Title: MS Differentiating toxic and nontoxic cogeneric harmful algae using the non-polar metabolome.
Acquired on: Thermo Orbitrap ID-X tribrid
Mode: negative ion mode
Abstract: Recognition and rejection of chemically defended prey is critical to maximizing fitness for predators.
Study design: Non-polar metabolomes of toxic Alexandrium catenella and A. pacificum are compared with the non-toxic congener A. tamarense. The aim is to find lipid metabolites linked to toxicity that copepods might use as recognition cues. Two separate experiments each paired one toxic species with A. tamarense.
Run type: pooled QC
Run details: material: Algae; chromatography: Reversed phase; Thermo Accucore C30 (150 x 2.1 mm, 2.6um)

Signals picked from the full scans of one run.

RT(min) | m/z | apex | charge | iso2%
0.91 | 613.286 | 1.1e5 | - | -
0.91 | 371.207 | 4.5e5 | - | -
0.91 | 241.145 | 4.5e5 | - | -
0.91 | 413.218 | 4.4e5 | - | -
0.91 | 457.245 | 3.6e5 | - | -
0.91 | 487.256 | 3.1e5 | - | -
0.91 | 475.219 | 2.9e5 | - | -
0.91 | 469.245 | 2.3e5 | - | -
0.91 | 513.272 | 2.1e5 | - | -
0.91 | 215.129 | 2.0e5 | - | -
0.91 | 367.176 | 1.8e5 | - | -
0.91 | 239.129 | 1.7e5 | - | -
0.91 | 267.124 | 1.6e5 | - | -
0.91 | 615.302 | 1.5e5 | - | -
0.91 | 519.238 | 1.5e5 | - | -
0.91 | 587.307 | 1.4e5 | - | -
0.91 | 345.191 | 1.4e5 | - | -
0.91 | 509.277 | 1.0e5 | - | -
0.92 | 174.956 | 6.6e5 | - | -
0.92 | 255.161 | 4.8e5 | - | -
0.92 | 425.218 | 2.8e5 | - | -
0.92 | 709.359 | 2.7e5 | 1 | -
0.92 | 329.197 | 1.8e5 | - | -
0.92 | 475.256 | 1.7e5 | - | -
0.92 | 601.286 | 1.6e5 | - | -
0.92 | 356.216 | 1.2e5 | - | -
0.93 | 341.197 | 4.5e5 | 1 | -
0.93 | 427.234 | 3.9e5 | 1 | -
0.93 | 473.240 | 3.5e5 | - | -
0.93 | 229.145 | 3.4e5 | - | -
0.93 | 343.212 | 3.2e5 | - | -
0.93 | 415.234 | 3.2e5 | - | -
0.93 | 309.135 | 3.1e5 | - | -
0.93 | 471.261 | 3.1e5 | - | -
0.93 | 397.223 | 3.1e5 | - | -
0.93 | 499.256 | 2.8e5 | - | -
0.93 | 587.270 | 2.5e5 | - | -
0.93 | 573.291 | 2.2e5 | - | -
0.93 | 557.296 | 2.1e5 | - | -
0.93 | 529.303 | 1.9e5 | - | -
0.93 | 345.228 | 1.6e5 | - | -
0.93 | 419.208 | 1.4e5 | - | -
0.93 | 613.323 | 1.3e5 | - | -
0.93 | 423.185 | 1.3e5 | - | -
0.93 | 601.323 | 1.3e5 | - | -
0.93 | 263.129 | 1.3e5 | - | -
0.93 | 340.221 | 1.2e5 | - | -
0.93 | 539.287 | 1.2e5 | - | -
0.93 | 473.195 | 1.1e5 | - | -
0.94 | 350.126 | 6.0e5 | 1 | -
0.94 | 311.187 | 5.0e5 | - | -
0.94 | 385.223 | 3.8e5 | - | -
0.94 | 269.122 | 2.4e5 | - | -
0.94 | 541.303 | 1.6e5 | - | -
0.94 | 459.260 | 1.6e5 | - | -
0.94 | 287.187 | 1.6e5 | - | -
0.94 | 569.260 | 1.4e5 | - | -
0.94 | 409.223 | 1.4e5 | - | -
0.94 | 309.171 | 1.3e5 | - | -
0.94 | 807.490 | 1.2e5 | - | -
0.94 | 493.245 | 1.1e5 | - | -
0.95 | 485.276 | 2.3e5 | - | -
0.95 | 395.208 | 1.6e5 | - | -
0.96 | 221.082 | 4.1e5 | - | -
0.96 | 253.145 | 1.3e5 | - | -
0.97 | 571.275 | 3.3e5 | - | -
0.97 | 159.975 | 2.6e5 | - | -
0.97 | 300.190 | 1.8e5 | - | -
0.97 | 545.298 | 1.7e5 | - | -
0.97 | 583.312 | 1.4e5 | - | -
0.97 | 431.265 | 1.2e5 | - | -
0.97 | 156.981 | 1.1e5 | - | -
0.97 | 163.840 | 1.0e5 | - | -
0.97 | 501.196 | 1.0e5 | - | -
0.97 | 776.499 | 9.9e4 | - | -
0.98 | 269.176 | 5.1e5 | 1 | -
0.98 | 411.239 | 2.7e5 | - | -
0.98 | 483.261 | 2.4e5 | - | -
0.98 | 527.287 | 2.1e5 | - | -
0.98 | 401.254 | 1.8e5 | - | -
0.98 | 453.250 | 1.8e5 | - | -
0.98 | 525.308 | 1.4e5 | - | -
0.98 | 267.161 | 1.3e5 | - | -
0.98 | 643.333 | 1.0e5 | - | -
0.99 | 313.202 | 5.3e5 | 1 | -
0.99 | 357.228 | 4.7e5 | - | -
0.99 | 355.212 | 4.5e5 | - | -
0.99 | 373.223 | 3.1e5 | - | -
0.99 | 441.250 | 3.1e5 | - | -
0.99 | 429.250 | 2.9e5 | - | -
0.99 | 281.176 | 2.8e5 | - | -
0.99 | 684.433 | 2.3e5 | - | -
0.99 | 473.276 | 2.2e5 | - | -
0.99 | 249.153 | 2.0e5 | - | -
0.99 | 439.234 | 1.9e5 | - | -
0.99 | 235.134 | 1.6e5 | - | -
0.99 | 387.239 | 1.4e5 | - | -
0.99 | 684.327 | 1.4e5 | - | -
0.99 | 409.260 | 1.4e5 | - | -
1.00 | 719.406 | 5.2e5 | 1 | 69
1.00 | 589.334 | 3.2e5 | - | -
1.00 | 243.161 | 3.0e5 | 1 | -
1.00 | 707.344 | 2.4e5 | - | -
1.00 | 301.202 | 2.4e5 | - | -
1.00 | 160.976 | 1.9e5 | - | -
1.00 | 213.150 | 1.6e5 | - | -
1.00 | 599.307 | 1.4e5 | - | -
1.00 | 672.269 | 1.4e5 | - | -
1.00 | 561.291 | 1.2e5 | - | -
1.00 | 423.239 | 1.2e5 | - | -
1.00 | 359.244 | 1.1e5 | - | -
1.01 | 339.217 | 5.3e5 | - | -
1.01 | 399.239 | 4.1e5 | 1 | -
1.01 | 213.056 | 3.2e5 | - | -
1.01 | 455.265 | 2.6e5 | - | -
1.01 | 1093.763 | 2.1e5 | 1 | -
1.01 | 511.292 | 1.8e5 | - | -
1.01 | 499.292 | 1.8e5 | - | -
1.01 | 173.436 | 1.7e5 | - | -
1.01 | 1596.041 | 1.7e5 | 1 | 43
1.01 | 632.365 | 1.6e5 | - | -
1.01 | 487.292 | 1.6e5 | - | -
1.01 | 1017.507 | 1.4e5 | - | -
1.01 | 337.202 | 1.2e5 | - | -
1.01 | 285.117 | 1.1e5 | - | -
1.01 | 739.334 | 1.0e5 | - | -
1.02 | 683.429 | 6.1e5 | - | -
1.02 | 383.244 | 4.3e5 | - | -
1.02 | 425.255 | 2.5e5 | - | -
1.02 | 371.244 | 2.5e5 | - | -
1.02 | 359.126 | 2.0e5 | - | -
1.02 | 723.339 | 1.9e5 | - | -
1.02 | 543.319 | 1.6e5 | - | -
1.02 | 418.974 | 1.6e5 | - | -
1.02 | 1127.725 | 1.3e5 | 1 | -
1.02 | 571.312 | 1.3e5 | - | -
1.02 | 1101.708 | 1.1e5 | - | -
1.02 | 433.237 | 1.1e5 | - | -
1.02 | 419.221 | 1.0e5 | - | -
1.02 | 472.264 | 1.0e5 | - | -
1.03 | 327.218 | 6.7e5 | 1 | -
1.03 | 369.228 | 4.0e5 | - | -
1.03 | 462.964 | 3.6e5 | - | -
1.03 | 395.244 | 1.8e5 | - | -
1.03 | 272.195 | 1.6e5 | - | -
1.03 | 497.276 | 1.6e5 | - | -
1.03 | 501.308 | 1.6e5 | - | -
1.03 | 414.258 | 1.4e5 | - | -
1.03 | 643.294 | 1.4e5 | - | -
1.03 | 182.987 | 1.3e5 | - | -
1.03 | 639.358 | 1.1e5 | - | -
1.03 | 381.228 | 2.1e5 | - | -
1.03 | 717.169 | 1.9e5 | - | -
1.03 | 685.426 | 1.7e5 | - | -
1.03 | 555.317 | 1.4e5 | - | -
1.03 | 585.328 | 1.3e5 | - | -
1.03 | 701.174 | 1.2e5 | - | -
1.04 | 285.207 | 5.6e5 | 1 | -
1.04 | 457.281 | 2.6e5 | - | -
1.04 | 1009.705 | 1.7e5 | 1 | -
1.04 | 1116.709 | 1.6e5 | - | -
1.04 | 191.108 | 1.6e5 | - | -
1.04 | 437.201 | 1.5e5 | - | -
1.04 | 355.019 | 1.4e5 | - | -
1.04 | 173.926 | 1.1e5 | - | -
1.04 | 1079.747 | 1.1e5 | 1 | -
1.04 | 437.143 | 1.1e5 | - | -
1.04 | 1069.701 | 1.0e5 | - | -
1.05 | 443.265 | 2.7e5 | - | -
1.05 | 459.297 | 1.0e5 | - | -
1.06 | 385.259 | 4.0e5 | - | -
1.06 | 257.176 | 2.9e5 | 1 | -
1.06 | 638.354 | 2.7e5 | - | -
1.06 | 283.138 | 1.0e5 | - | -
1.07 | 420.251 | 3.8e5 | 1 | -
1.07 | 1165.650 | 2.6e5 | - | -
1.07 | 642.290 | 2.5e5 | - | -
1.07 | 652.319 | 1.9e5 | - | -
1.07 | 599.343 | 1.1e5 | - | -
1.08 | 1156.625 | 3.5e5 | - | -
1.08 | 1067.702 | 3.2e5 | 1 | -
1.08 | 373.202 | 1.3e5 | - | -
1.08 | 297.125 | 1.2e5 | - | -
1.08 | 655.338 | 1.2e5 | - | -
1.08 | 509.313 | 1.1e5 | - | -
1.08 | 454.245 | 1.1e5 | - | -
1.09 | 534.229 | 3.3e5 | - | -
1.09 | 469.281 | 2.4e5 | - | -
1.09 | 645.310 | 1.6e5 | - | -
1.09 | 374.245 | 1.3e5 | - | -
1.09 | 766.297 | 1.3e5 | - | -
1.09 | 407.169 | 1.0e5 | - | -
1.10 | 353.233 | 4.7e5 | 1 | -
1.10 | 413.255 | 3.8e5 | - | -
1.10 | 315.218 | 2.2e5 | - | -
1.10 | 622.359 | 1.8e5 | - | -
1.10 | 387.286 | 1.7e5 | - | -
1.10 | 295.192 | 1.6e5 | - | -
1.10 | 365.233 | 1.3e5 | - | -
1.11 | 293.176 | 5.3e5 | 1 | -
1.11 | 162.839 | 2.8e5 | - | -
1.11 | 160.842 | 2.8e5 | - | -
1.11 | 201.802 | 2.2e5 | - | -
1.11 | 493.318 | 1.9e5 | - | -
1.11 | 351.181 | 1.4e5 | - | -
1.11 | 255.823 | 1.3e5 | - | -
1.12 | 421.155 | 1.6e5 | - | -
1.13 | 427.270 | 2.7e5 | - | -
1.13 | 512.961 | 2.3e5 | - | -
1.13 | 513.308 | 1.8e5 | - | -
1.13 | 481.281 | 1.2e5 | - | -
1.14 | 807.490 | 1.7e5 | - | -
1.14 | 309.153 | 1.6e5 | - | -
1.15 | 432.188 | 2.3e5 | - | -
1.15 | 495.297 | 1.3e5 | - | -
1.15 | 443.302 | 1.2e5 | - | -
1.15 | 239.129 | 1.1e5 | - | -
1.15 | 527.324 | 1.9e5 | - | -
1.15 | 1128.727 | 1.1e5 | 1 | -
1.16 | 297.207 | 6.0e5 | - | -
1.16 | 367.249 | 5.5e5 | 1 | -
1.16 | 342.236 | 3.1e5 | - | -
1.16 | 439.270 | 2.2e5 | - | -
1.16 | 707.305 | 2.1e5 | 1 | -
1.16 | 483.297 | 1.8e5 | - | -
1.16 | 242.083 | 1.6e5 | - | -
1.16 | 671.328 | 1.4e5 | 1 | -
1.16 | 539.324 | 1.3e5 | - | -
1.16 | 172.832 | 1.3e5 | - | -
1.17 | 269.130 | 2.8e5 | - | -
1.17 | 337.238 | 1.4e5 | - | -
1.18 | 719.340 | 3.1e5 | - | -
1.18 | 1127.724 | 1.7e5 | - | -
1.19 | 499.172 | 2.5e5 | - | -
1.19 | 308.998 | 1.1e5 | - | -
1.19 | 1097.713 | 1.0e5 | 1 | -
1.21 | 170.833 | 4.3e5 | - | -
1.21 | 299.223 | 2.7e5 | - | -
1.21 | 785.321 | 1.2e5 | - | -
1.21 | 677.281 | 1.2e5 | - | -
1.21 | 174.829 | 1.1e5 | - | -
1.22 | 172.830 | 2.4e5 | - | -
1.23 | 289.181 | 1.7e5 | - | -
1.24 | 425.291 | 4.1e5 | - | -
1.24 | 160.842 | 2.3e5 | - | -
1.24 | 201.802 | 2.1e5 | - | -
1.24 | 453.286 | 1.9e5 | - | -
1.24 | 423.275 | 1.8e5 | - | -
1.24 | 298.211 | 1.2e5 | - | -
1.24 | 583.348 | 1.1e5 | - | -
1.24 | 193.816 | 1.0e5 | - | -
1.25 | 397.260 | 4.4e5 | - | -
1.25 | 399.275 | 4.2e5 | 1 | -
1.25 | 441.286 | 3.1e5 | 1 | -
1.25 | 569.332 | 1.5e5 | - | -
1.25 | 384.124 | 1.5e5 | - | -
1.25 | 1101.708 | 1.2e5 | 1 | -
1.25 | 515.324 | 1.1e5 | - | -
1.26 | 552.319 | 1.9e5 | 1 | -
1.26 | 723.375 | 1.6e5 | 1 | -
1.27 | 255.197 | 3.5e5 | 1 | -
1.27 | 413.291 | 2.7e5 | 1 | -
1.27 | 329.233 | 2.5e5 | 1 | -
1.27 | 398.263 | 1.1e5 | - | -
1.28 | 168.836 | 2.6e5 | - | -
1.28 | 471.297 | 2.4e5 | - | -
1.28 | 711.318 | 1.5e5 | - | -
1.28 | 173.435 | 1.2e5 | - | -
1.28 | 518.968 | 1.1e5 | - | -
1.29 | 208.098 | 6.2e5 | - | -
1.29 | 1165.651 | 4.4e5 | 1 | 28
1.29 | 673.344 | 3.0e5 | - | -
1.29 | 356.252 | 1.9e5 | - | -
1.29 | 788.340 | 1.5e5 | - | -
1.29 | 571.348 | 1.2e5 | - | -
1.30 | 759.216 | 1.5e5 | - | -
1.30 | 215.165 | 1.2e5 | - | -
1.31 | 709.321 | 4.8e5 | 1 | -
1.31 | 585.364 | 1.2e5 | - | -
1.32 | 293.140 | 4.5e5 | - | -
1.32 | 381.264 | 4.3e5 | - | -
1.32 | 787.337 | 3.3e5 | - | -
1.32 | 323.223 | 3.1e5 | - | -
1.32 | 387.275 | 1.5e5 | - | -
1.32 | 971.505 | 1.5e5 | 1 | -
1.32 | 833.328 | 1.3e5 | - | -
1.33 | 673.344 | 3.5e5 | 1 | -
1.33 | 415.270 | 2.6e5 | 1 | -
1.33 | 437.291 | 1.6e5 | - | -
1.33 | 483.258 | 9.9e4 | - | -
1.35 | 382.268 | 1.3e5 | - | -
1.36 | 807.436 | 2.2e5 | - | -
1.36 | 553.340 | 1.3e5 | - | -
1.36 | 548.254 | 1.1e5 | - | -
1.37 | 343.249 | 4.6e5 | 1 | -
1.37 | 554.333 | 2.0e5 | 1 | -
1.37 | 497.313 | 1.7e5 | 1 | -
1.37 | 269.213 | 1.7e5 | - | -
1.37 | 529.339 | 1.4e5 | - | -
1.37 | 429.286 | 1.2e5 | - | -
1.38 | 572.271 | 2.4e5 | - | -
1.38 | 597.364 | 1.0e5 | - | -
1.39 | 485.313 | 2.3e5 | - | -
1.39 | 467.302 | 1.9e5 | - | -
1.39 | 541.339 | 1.6e5 | - | -
1.39 | 510.280 | 1.4e5 | - | -
1.39 | 329.270 | 1.2e5 | - | -
1.39 | 493.227 | 1.1e5 | - | -
1.39 | 463.271 | 3.8e5 | 1 | -
1.39 | 833.403 | 2.9e5 | 1 | -
1.39 | 1065.565 | 1.7e5 | - | -
1.39 | 555.353 | 1.7e5 | - | -
1.39 | 599.289 | 1.0e5 | - | -
1.40 | 536.345 | 4.3e5 | - | -
1.40 | 312.226 | 1.9e5 | - | -
1.41 | 395.280 | 3.6e5 | - | -
1.41 | 357.264 | 1.7e5 | - | -
1.41 | 428.310 | 1.2e5 | - | -
1.42 | 369.264 | 6.5e5 | 1 | -
1.42 | 293.213 | 4.4e5 | 1 | -
1.42 | 509.277 | 4.4e5 | - | -
1.42 | 411.275 | 2.9e5 | - | -
1.42 | 337.238 | 2.0e5 | 1 | -
1.42 | 1127.724 | 1.9e5 | 1 | 33
1.43 | 309.207 | 2.5e5 | - | -
1.43 | 558.289 | 1.8e5 | - | -
1.43 | 469.237 | 1.5e5 | - | -
1.43 | 401.291 | 1.2e5 | - | -
1.43 | 1066.568 | 1.1e5 | - | -
1.43 | 358.994 | 1.0e5 | - | -
1.44 | 669.258 | 5.8e5 | 1 | -
1.44 | 821.452 | 5.0e5 | 1 | 12
1.44 | 427.307 | 4.1e5 | - | -
1.44 | 455.302 | 3.4e5 | 1 | -
1.44 | 835.467 | 1.1e5 | - | -
1.44 | 200.859 | 1.1e5 | - | -
1.45 | 511.329 | 2.6e5 | - | -
1.45 | 645.343 | 2.3e5 | 1 | -
1.45 | 277.145 | 1.8e5 | - | -
1.45 | 313.175 | 1.3e5 | - | -
1.45 | 396.284 | 1.1e5 | - | -
1.46 | 1097.713 | 2.0e5 | 1 | -
1.46 | 229.181 | 1.5e5 | - | -
1.46 | 745.436 | 1.3e5 | - | -
1.46 | 558.327 | 1.2e5 | - | -
1.46 | 635.214 | 1.2e5 | - | -
1.47 | 291.197 | 5.0e5 | - | -
1.47 | 593.242 | 1.0e5 | - | -
1.48 | 321.174 | 5.9e5 | 1 | 19
1.49 | 612.953 | 5.0e5 | 1 | -
1.49 | 478.272 | 4.3e5 | 1 | -
1.49 | 379.156 | 1.0e5 | - | -
1.49 | 275.202 | 1.0e5 | - | -
1.50 | 824.471 | 2.1e5 | - | -
1.50 | 499.329 | 2.1e5 | - | -
1.50 | 567.353 | 1.5e5 | - | -
1.50 | 933.434 | 1.1e5 | - | -
1.50 | 426.294 | 1.1e5 | - | -
1.51 | 672.277 | 1.2e5 | - | -
1.51 | 580.349 | 5.4e5 | 1 | -
1.51 | 384.283 | 4.3e5 | - | -
1.51 | 721.365 | 1.5e5 | 1 | -
1.51 | 773.507 | 1.3e5 | - | -
1.52 | 289.181 | 4.5e5 | 1 | -
1.52 | 511.292 | 3.1e5 | - | -
1.52 | 671.349 | 2.8e5 | 1 | -
1.52 | 481.318 | 1.9e5 | - | -
1.52 | 419.221 | 1.7e5 | - | -
1.52 | 497.313 | 1.6e5 | - | -
1.52 | 420.229 | 1.2e5 | - | -
1.53 | 547.269 | 5.1e5 | 1 | 33
1.53 | 823.467 | 4.8e5 | - | -
1.53 | 556.349 | 2.2e5 | 1 | -
1.53 | 574.286 | 1.3e5 | - | -
1.54 | 671.274 | 3.0e5 | - | -
1.54 | 495.334 | 2.1e5 | - | -
1.55 | 625.284 | 5.5e5 | 1 | -
1.55 | 772.504 | 3.0e5 | - | -
1.55 | 1018.633 | 2.9e5 | 1 | 18
1.55 | 541.752 | 2.4e5 | - | -
1.55 | 313.175 | 2.0e5 | - | -
1.55 | 422.255 | 2.0e5 | - | -
1.55 | 340.257 | 1.4e5 | - | -
1.55 | 490.243 | 1.2e5 | - | -
1.56 | 574.320 | 2.3e5 | 1 | -
1.56 | 410.299 | 1.7e5 | - | -
1.56 | 537.345 | 1.2e5 | - | -
1.56 | 1665.958 | 1.0e5 | - | -
1.57 | 967.669 | 2.8e5 | 1 | -
1.58 | 496.306 | 1.8e5 | - | -
1.58 | 497.274 | 1.4e5 | - | -
1.58 | 599.380 | 1.2e5 | - | -
1.59 | 409.296 | 5.5e5 | - | -
1.59 | 446.313 | 4.7e5 | 1 | -
1.59 | 538.751 | 3.5e5 | 1 | -
1.59 | 546.743 | 3.0e5 | 1 | -
1.59 | 469.318 | 2.6e5 | - | -
1.59 | 192.989 | 1.1e5 | - | -
1.60 | 463.216 | 3.4e5 | - | -
1.60 | 481.258 | 1.4e5 | - | -
